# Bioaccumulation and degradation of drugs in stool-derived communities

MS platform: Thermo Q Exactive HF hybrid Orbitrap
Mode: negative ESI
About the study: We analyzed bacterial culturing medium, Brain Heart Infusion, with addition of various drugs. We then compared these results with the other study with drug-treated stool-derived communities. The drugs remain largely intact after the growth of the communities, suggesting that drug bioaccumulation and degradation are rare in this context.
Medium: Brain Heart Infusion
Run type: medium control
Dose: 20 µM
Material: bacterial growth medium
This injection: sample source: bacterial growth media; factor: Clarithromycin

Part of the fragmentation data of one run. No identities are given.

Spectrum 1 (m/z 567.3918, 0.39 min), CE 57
58.103|828 64.021|724 85.923|779 98.558|764
121.810|999 234.625|870 269.799|871 417.558|836

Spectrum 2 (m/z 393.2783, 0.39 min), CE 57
66.893|921 163.968|856 165.201|878 214.886|816
223.275|999 329.891|968 335.308|874

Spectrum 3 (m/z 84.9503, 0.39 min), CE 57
50.905|16 68.955|121 82.512|22 84.950|999

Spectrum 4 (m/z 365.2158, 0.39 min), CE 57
119.075|284 148.053|999 159.954|280 180.042|975
308.103|274 359.354|284 365.216|353

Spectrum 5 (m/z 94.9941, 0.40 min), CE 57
52.020|128 79.956|172 94.994|999

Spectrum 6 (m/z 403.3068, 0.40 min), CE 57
71.018|874 172.986|991 242.829|999 361.034|910

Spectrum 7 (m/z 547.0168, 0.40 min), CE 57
51.493|741 53.974|731 63.512|999 64.219|899
65.311|766 68.222|732 74.634|791 80.658|689
82.479|768 118.750|788 136.762|778 153.287|991
186.255|854 529.947|784

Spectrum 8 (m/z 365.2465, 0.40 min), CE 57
51.120|805 55.879|780 69.981|835 94.712|951
129.565|900 152.490|863 206.750|982 266.221|999

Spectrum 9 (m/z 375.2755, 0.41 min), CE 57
62.749|673 79.290|819 92.150|742 104.933|781
154.723|999 173.005|709

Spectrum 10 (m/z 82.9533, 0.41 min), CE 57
66.958|123 82.953|999

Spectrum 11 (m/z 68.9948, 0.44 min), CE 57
68.995|999

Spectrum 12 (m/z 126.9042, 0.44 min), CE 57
63.961|53 79.956|921 80.964|495 95.957|9
126.904|999

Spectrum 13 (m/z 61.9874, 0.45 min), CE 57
61.987|999

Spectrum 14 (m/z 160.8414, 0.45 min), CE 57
66.029|12 79.956|67 81.952|23 116.927|16
160.841|999

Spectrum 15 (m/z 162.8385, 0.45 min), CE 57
66.998|15 118.992|26 162.839|999

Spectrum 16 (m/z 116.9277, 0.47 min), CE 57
73.029|41 80.048|20 99.925|719 116.928|999

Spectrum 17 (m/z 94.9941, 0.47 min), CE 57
67.029|104 76.969|80 94.994|999

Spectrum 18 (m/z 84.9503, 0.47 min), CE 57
52.961|8 58.910|7 68.955|140 83.104|7
84.950|999

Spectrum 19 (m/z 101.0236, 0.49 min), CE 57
57.034|421 101.024|999

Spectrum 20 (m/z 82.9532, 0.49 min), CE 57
50.963|6 66.958|121 82.953|999

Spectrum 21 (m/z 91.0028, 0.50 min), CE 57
52.757|810 55.092|983 66.291|930 84.902|999

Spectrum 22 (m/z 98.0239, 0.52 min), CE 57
50.462|224 60.602|213 65.379|197 98.024|999

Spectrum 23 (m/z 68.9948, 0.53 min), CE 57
68.995|999

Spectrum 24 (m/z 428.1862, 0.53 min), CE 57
130.086|217 200.038|342 227.139|309 428.185|999

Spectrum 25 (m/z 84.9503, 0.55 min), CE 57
52.960|10 68.955|127 69.034|5 84.950|999

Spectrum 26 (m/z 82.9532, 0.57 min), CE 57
66.958|128 82.953|999

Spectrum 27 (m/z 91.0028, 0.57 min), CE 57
52.651|999 56.351|896 67.543|788 70.148|777
76.670|819 80.568|869

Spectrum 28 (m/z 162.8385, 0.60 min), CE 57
86.005|36 92.995|56 118.992|59 162.839|999

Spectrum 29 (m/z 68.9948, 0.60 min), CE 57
61.090|32 65.322|33 68.995|999

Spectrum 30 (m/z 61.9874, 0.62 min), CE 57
59.053|8 61.987|999
